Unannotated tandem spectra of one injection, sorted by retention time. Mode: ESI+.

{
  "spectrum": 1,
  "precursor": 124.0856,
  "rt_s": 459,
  "MZ": [124.0876, 107.0580],
  "abundance": [100, 1]
}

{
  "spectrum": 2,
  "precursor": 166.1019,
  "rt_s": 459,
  "MZ": [124.0874, 166.0993, 84.0429, 81.0412, 83.0599, 125.0641, 107.9660, 80.9458, 125.0888, 107.0589],
  "abundance": [100, 81, 7, 6, 5, 4, 4, 3, 3, 3]
}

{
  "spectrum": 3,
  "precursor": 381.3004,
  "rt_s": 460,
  "MZ": [381.2997, 209.0826, 99.0513, 338.3441, 138.0952, 235.1460, 339.1859, 295.1551, 155.0045, 379.1414, 199.0275, 192.0010, 207.2110, 340.1997, 373.7633, 379.0684, 379.2904, 80.9474, 184.0701, 203.0261, 322.1725, 191.2299, 283.0946, 349.2235, 189.0060, 251.1206, 339.1535, 339.3474, 372.9491, 86.0608, 159.9672, 358.1924, 379.2479],
  "abundance": [100, 8, 8, 7, 7, 6, 6, 6, 5, 5, 5, 5, 5, 5, 5, 4, 4, 4, 4, 4, 4, 4, 4, 4, 3, 3, 3, 3, 3, 3, 3, 3, 3]
}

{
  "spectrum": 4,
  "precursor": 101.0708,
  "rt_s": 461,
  "MZ": [101.0726, 98.0142, 84.0868, 83.0849],
  "abundance": [100, 10, 9, 6]
}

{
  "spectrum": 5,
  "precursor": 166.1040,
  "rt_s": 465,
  "MZ": [124.0882, 83.0588, 125.0788, 149.0972, 122.0758, 149.0717, 125.9909, 148.0836, 89.0585, 151.0050, 127.0779, 150.0669, 150.1046, 123.0856],
  "abundance": [100, 12, 7, 6, 6, 5, 5, 5, 5, 5, 5, 3, 3, 3]
}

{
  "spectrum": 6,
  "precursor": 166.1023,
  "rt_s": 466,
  "MZ": [166.0985, 124.0874, 148.0842, 81.0415, 125.0702, 150.0647, 123.0936, 80.0495, 85.0412, 125.0464, 121.9688],
  "abundance": [100, 64, 7, 6, 4, 3, 3, 3, 2, 2, 1]
}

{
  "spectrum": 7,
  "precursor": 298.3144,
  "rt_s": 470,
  "MZ": [298.3156, 148.0890, 257.2496, 296.3122, 112.0872, 186.0995, 258.2815, 253.1583, 256.2630, 279.2549, 257.1342],
  "abundance": [100, 11, 11, 9, 8, 6, 6, 5, 5, 5, 5]
}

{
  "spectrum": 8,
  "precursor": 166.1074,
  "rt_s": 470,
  "MZ": [124.0882, 150.0686, 107.0653, 81.0428, 84.0663, 125.0852, 126.0718, 125.0593, 109.0391, 149.0740],
  "abundance": [100, 9, 8, 5, 4, 4, 4, 4, 4, 3]
}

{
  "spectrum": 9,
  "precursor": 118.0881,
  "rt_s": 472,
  "MZ": [118.0881, 76.9353],
  "abundance": [100, 8]
}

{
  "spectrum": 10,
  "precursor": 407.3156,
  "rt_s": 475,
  "MZ": [407.3196, 393.3439, 270.8578, 87.9765, 195.1282, 202.8721, 205.1222, 255.0302, 360.3484, 405.1821, 363.2519, 346.3333, 405.2419, 269.8743, 373.1927, 388.2790, 373.1375, 399.2645, 403.1161, 211.0395, 234.0250, 149.0257, 260.9599, 301.8113, 348.1717, 363.9330],
  "abundance": [100, 10, 9, 9, 9, 9, 9, 8, 8, 8, 8, 7, 7, 7, 6, 6, 6, 6, 6, 6, 6, 5, 5, 5, 5, 5]
}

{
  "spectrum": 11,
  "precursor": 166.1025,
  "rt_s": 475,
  "MZ": [124.0880, 166.1004, 125.0681, 148.0877, 125.0837, 84.0453, 122.0747, 151.0528, 126.0744, 149.0754],
  "abundance": [100, 93, 10, 9, 9, 6, 3, 3, 3, 2]
}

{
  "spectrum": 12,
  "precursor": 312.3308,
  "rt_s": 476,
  "MZ": [312.3297, 271.2859, 270.2758, 88.0764, 252.1379, 127.1246, 149.0569, 173.0841, 141.0433, 152.0061, 193.0819, 272.2869, 205.0131, 246.2169, 149.0396, 184.8814, 265.8569, 107.9643, 169.0323, 255.1189, 310.3084, 90.9809, 257.9532],
  "abundance": [100, 14, 11, 8, 7, 6, 6, 5, 5, 5, 5, 5, 5, 4, 4, 4, 4, 4, 4, 4, 4, 3, 3]
}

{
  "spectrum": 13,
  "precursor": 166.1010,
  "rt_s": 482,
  "MZ": [124.0883, 166.0986, 125.0848, 83.0611, 149.0784, 84.0446, 125.9694, 83.0860, 81.0427, 137.1062, 164.1178, 149.0566, 127.0435, 137.0931],
  "abundance": [100, 89, 16, 9, 8, 5, 4, 4, 3, 3, 3, 3, 3, 3]
}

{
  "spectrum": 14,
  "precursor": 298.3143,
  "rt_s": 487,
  "MZ": [298.3152, 257.2537, 258.1278, 148.0926, 158.1838, 186.8902, 252.1065, 137.0453, 256.9247, 90.9801, 184.8871, 252.8849, 296.1524],
  "abundance": [100, 14, 9, 8, 7, 6, 6, 6, 5, 5, 4, 4, 4]
}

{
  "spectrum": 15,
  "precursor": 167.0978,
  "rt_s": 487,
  "MZ": [124.0874, 125.0877, 167.0951, 107.0561, 81.0434, 108.9986, 151.0135, 108.0636],
  "abundance": [100, 25, 14, 6, 5, 5, 5, 4]
}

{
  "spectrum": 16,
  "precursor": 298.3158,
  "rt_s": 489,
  "MZ": [298.3120, 184.8889, 279.2860, 136.0467, 199.0805, 233.2215, 169.0875, 279.0901, 214.1972, 279.1971, 81.0687, 257.2509, 145.9215, 255.1469, 252.8822, 165.1282, 185.8760, 181.1283, 282.2963],
  "abundance": [100, 16, 6, 5, 5, 5, 5, 5, 4, 4, 4, 4, 4, 4, 4, 4, 4, 3, 3]
}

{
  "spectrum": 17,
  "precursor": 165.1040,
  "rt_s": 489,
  "MZ": [124.0891, 148.0878, 125.0902, 125.0781, 150.0771, 120.0815, 84.0461, 140.0850, 83.0606, 125.0561, 137.1061],
  "abundance": [100, 11, 6, 5, 4, 3, 3, 3, 3, 3, 2]
}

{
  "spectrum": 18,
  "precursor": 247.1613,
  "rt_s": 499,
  "MZ": [124.0875, 148.0880, 125.0954, 165.1198, 201.9696, 190.1563, 205.1102, 151.0909, 80.9448, 176.1008, 162.0517, 107.9616, 124.0563, 125.0643, 206.0887, 206.1458],
  "abundance": [100, 19, 10, 9, 9, 8, 7, 6, 6, 6, 5, 4, 4, 4, 4, 4]
}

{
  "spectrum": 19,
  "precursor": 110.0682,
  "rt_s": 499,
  "MZ": [106.0151, 97.0085, 92.0512, 87.0058, 88.8973],
  "abundance": [100, 53, 37, 32, 19]
}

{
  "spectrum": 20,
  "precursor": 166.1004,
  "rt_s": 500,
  "MZ": [166.0998, 124.0881, 148.0912, 125.0900, 149.0751, 83.0626, 107.0588, 148.0732, 84.0452, 81.0433, 150.0649, 108.0430, 125.0444, 142.9642],
  "abundance": [100, 85, 7, 5, 4, 3, 3, 2, 2, 2, 2, 1, 1, 1]
}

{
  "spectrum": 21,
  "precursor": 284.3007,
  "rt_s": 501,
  "MZ": [284.2983, 80.9450, 218.9821, 121.0799, 239.1398, 98.1020, 169.0333, 240.9788, 123.1167, 263.9658, 149.0942, 240.2334, 127.0759, 166.9464, 167.1066],
  "abundance": [100, 13, 5, 4, 4, 4, 4, 4, 4, 4, 4, 4, 3, 3, 3]
}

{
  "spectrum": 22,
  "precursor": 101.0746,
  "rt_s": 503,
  "MZ": [101.0721, 84.0907, 83.0852],
  "abundance": [100, 4, 4]
}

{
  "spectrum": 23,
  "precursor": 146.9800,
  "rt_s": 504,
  "MZ": [123.9654, 104.0447, 146.9794, 123.9305],
  "abundance": [100, 16, 15, 5]
}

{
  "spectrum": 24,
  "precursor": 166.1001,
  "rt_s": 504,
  "MZ": [166.1001, 124.0889, 125.0725, 125.0919, 123.1177, 148.0893, 149.0861, 124.0601, 149.0736, 151.0126, 80.9480, 84.0437, 126.0715],
  "abundance": [100, 77, 12, 7, 3, 3, 3, 3, 3, 2, 2, 1, 1]
}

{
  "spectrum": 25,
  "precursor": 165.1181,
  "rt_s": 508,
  "MZ": [124.0899, 148.0888, 165.1165, 107.0629, 84.0428, 124.8575, 149.0925, 81.0406, 85.0389, 125.0784],
  "abundance": [100, 56, 56, 17, 11, 10, 9, 7, 6, 6]
}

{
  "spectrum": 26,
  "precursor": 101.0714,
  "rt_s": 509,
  "MZ": [101.0714, 83.0848],
  "abundance": [100, 5]
}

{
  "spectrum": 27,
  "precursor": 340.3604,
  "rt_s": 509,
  "MZ": [340.3635, 338.0944, 88.0764, 338.1190, 287.6843, 285.1959, 216.0884, 175.9699, 303.3134, 185.0750, 326.2764, 293.2936, 198.9505, 205.0821, 280.1619, 338.1786],
  "abundance": [100, 11, 10, 8, 6, 6, 5, 5, 5, 5, 4, 4, 4, 4, 4, 3]
}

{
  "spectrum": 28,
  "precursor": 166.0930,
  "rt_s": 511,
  "MZ": [124.0865, 84.0441, 125.0714, 148.0869, 149.0708, 107.0373, 151.0094],
  "abundance": [100, 8, 8, 6, 6, 4, 3]
}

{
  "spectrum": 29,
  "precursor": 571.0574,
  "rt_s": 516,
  "MZ": [571.0516, 117.0882, 81.0301, 247.8297, 184.8901, 569.4130, 285.8049, 186.1264, 302.8324, 325.2185, 141.0956, 211.0481, 233.1320, 291.2193, 303.1311, 304.9388, 555.4454, 135.1012, 170.0336, 496.3486, 568.5724, 293.1761, 487.3233, 495.2192, 414.0369, 568.3998, 263.9664, 499.4103, 527.2233, 155.1138, 279.2292, 187.1190, 268.9341, 273.1901, 292.0928, 404.8274],
  "abundance": [100, 36, 32, 32, 20, 19, 18, 17, 14, 13, 12, 12, 12, 12, 12, 12, 12, 11, 11, 11, 11, 10, 10, 10, 10, 10, 10, 10, 10, 9, 9, 9, 9, 9, 9, 9]
}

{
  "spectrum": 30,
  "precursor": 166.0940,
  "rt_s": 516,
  "MZ": [166.0977, 124.0862, 84.0441, 125.0667, 148.0850, 83.0593, 150.0613, 125.0859, 147.0912, 83.0770, 164.1158, 107.0602, 123.0931, 151.0096, 126.0668, 150.0824],
  "abundance": [100, 85, 6, 6, 5, 5, 3, 3, 2, 2, 2, 2, 2, 2, 2, 2]
}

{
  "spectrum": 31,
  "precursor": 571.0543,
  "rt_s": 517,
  "MZ": [571.0544, 117.0910, 215.1472, 175.1316, 380.2787, 568.5824, 569.4558, 300.2781, 184.8852, 186.1232, 244.1609, 359.3169, 485.3503, 247.8237, 544.0532, 81.0305, 168.9990, 355.8134, 458.3214, 567.4174, 99.0445, 266.7018, 454.8987, 171.9966, 302.1953, 371.1819, 527.4277, 569.3865],
  "abundance": [100, 22, 16, 11, 11, 10, 9, 9, 9, 9, 8, 8, 8, 8, 8, 7, 7, 7, 7, 7, 6, 6, 6, 6, 6, 6, 6, 6]
}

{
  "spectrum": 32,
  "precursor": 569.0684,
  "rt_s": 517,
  "MZ": [117.0934, 175.1339, 282.2776, 184.8905, 195.9734, 427.3099, 191.1914, 310.3411, 389.2564, 480.7671, 82.0733, 357.2475, 273.1895, 299.3109, 186.1275, 235.9679, 191.0133, 336.9340, 436.0211, 118.0943, 215.1478, 203.0508, 226.9526, 228.8177, 242.8519, 567.4188, 87.0326, 153.0361, 255.9255, 281.2907, 321.0572, 495.8653, 128.0579, 173.9913, 255.1559],
  "abundance": [100, 77, 72, 60, 55, 55, 50, 48, 48, 45, 44, 40, 39, 38, 37, 37, 35, 35, 35, 34, 34, 33, 33, 33, 33, 33, 30, 30, 30, 30, 30, 30, 29, 29, 29]
}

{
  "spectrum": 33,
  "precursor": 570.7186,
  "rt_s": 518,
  "MZ": [570.7170, 117.0927, 186.1231, 81.0292, 264.2650, 184.8903, 175.1370, 300.2813, 89.0815, 467.8135, 545.7599, 566.4899, 159.0079, 380.2538, 389.2552, 509.8728, 124.0817, 446.1271, 284.8193, 564.3870, 157.0516, 157.1001, 325.2169, 567.3677, 233.9238, 371.2362, 401.7677],
  "abundance": [100, 23, 19, 18, 9, 8, 7, 7, 6, 6, 6, 6, 5, 5, 5, 5, 5, 5, 5, 5, 4, 4, 4, 4, 4, 4, 4]
}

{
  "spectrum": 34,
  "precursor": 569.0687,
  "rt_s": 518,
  "MZ": [81.0312, 175.1301, 186.1255, 233.1751, 184.8860, 117.0914, 247.8349, 280.0028, 429.2913, 534.5547, 273.1920, 226.9485, 243.1857, 253.9313, 563.3821, 242.8927, 566.2341, 271.1506, 358.7439, 527.0280, 215.1126, 308.9705, 137.0984, 168.0341, 473.4157, 539.0857],
  "abundance": [100, 98, 97, 82, 79, 73, 73, 60, 55, 52, 51, 48, 48, 48, 48, 46, 46, 45, 45, 45, 42, 42, 40, 40, 40, 40]
}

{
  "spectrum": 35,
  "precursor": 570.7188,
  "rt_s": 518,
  "MZ": [570.7213, 117.0887, 300.2859, 186.1245, 81.0291, 175.1335, 157.1017, 568.7195, 273.1802, 215.1417, 282.2815, 99.0747, 541.7160, 563.3962, 568.8585, 247.8248, 441.0303, 429.2926, 222.1445, 424.6856, 438.3074, 476.7353],
  "abundance": [100, 15, 11, 10, 8, 7, 6, 5, 5, 5, 5, 5, 5, 5, 4, 4, 4, 4, 4, 4, 4, 4]
}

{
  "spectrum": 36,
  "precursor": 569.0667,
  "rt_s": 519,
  "MZ": [117.0920, 322.1981, 175.1344, 186.1282, 226.9482, 389.2582, 563.3762, 311.3133, 267.8671, 353.7957, 310.3110, 300.2811, 528.4764, 282.2802, 409.2651, 109.0640, 158.9578, 189.0061, 215.1522, 245.2305, 265.1717, 104.1094, 216.1310, 244.1683, 267.8442],
  "abundance": [100, 43, 39, 33, 29, 26, 26, 25, 24, 24, 23, 22, 22, 21, 21, 20, 20, 20, 20, 20, 20, 20, 20, 20, 20]
}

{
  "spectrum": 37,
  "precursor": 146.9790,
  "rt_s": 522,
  "MZ": [123.9635, 146.9771, 104.0462, 130.0225, 105.9540, 133.9629, 123.9261, 105.0323],
  "abundance": [100, 12, 10, 7, 5, 5, 3, 2]
}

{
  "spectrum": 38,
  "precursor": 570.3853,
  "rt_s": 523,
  "MZ": [570.3801, 117.0910, 186.1227, 568.5616, 233.1763, 115.0737, 247.8311, 380.2446, 227.9715, 81.0291, 441.3022, 248.1623, 515.4786, 265.7226, 385.2281, 554.7332, 563.4123, 226.9494, 389.2649, 403.1663, 244.1451, 85.1010, 175.1378, 305.8669, 320.0289, 101.0559, 158.9639, 235.7733, 273.1858, 438.2789, 568.8568, 421.2841, 238.0270],
  "abundance": [100, 94, 86, 69, 62, 48, 48, 47, 45, 41, 41, 40, 39, 37, 37, 35, 35, 34, 34, 34, 33, 32, 32, 32, 32, 31, 31, 31, 31, 31, 31, 30, 29]
}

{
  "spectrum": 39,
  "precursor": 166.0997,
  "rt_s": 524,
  "MZ": [166.0976, 124.0874, 149.0855, 107.0577, 148.0890, 125.0826, 126.0746, 123.0903, 85.0334, 84.0413, 108.0021, 107.0123, 106.9024, 136.9686, 122.0680],
  "abundance": [100, 66, 4, 4, 4, 3, 3, 2, 2, 2, 2, 1, 1, 1, 1]
}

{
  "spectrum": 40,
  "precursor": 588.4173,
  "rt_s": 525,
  "MZ": [586.4121, 352.8145, 310.3101, 117.0887, 352.9048, 343.1634, 552.9426, 416.0228, 81.0711, 250.8381, 234.1749, 151.0567, 215.1482, 466.2990, 139.0748, 226.9532, 467.2435, 346.8054, 573.4979, 586.0604, 114.0942, 115.0744, 321.0397, 536.8633, 175.1366, 418.0267, 420.8914, 442.9772, 451.1106, 541.1683],
  "abundance": [100, 87, 80, 61, 61, 57, 49, 48, 42, 41, 39, 38, 38, 37, 35, 35, 35, 34, 34, 34, 33, 33, 33, 33, 32, 32, 32, 32, 32, 32]
}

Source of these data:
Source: Homo sapiens
MS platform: impact
Run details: time: day 24; clinical group: healthy; method: C18 reverse phase, ESI positive, Maxis Impact HD; extract: ethanol-water (9:1); material: feces
Data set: Malawi Legume Study
MassIVE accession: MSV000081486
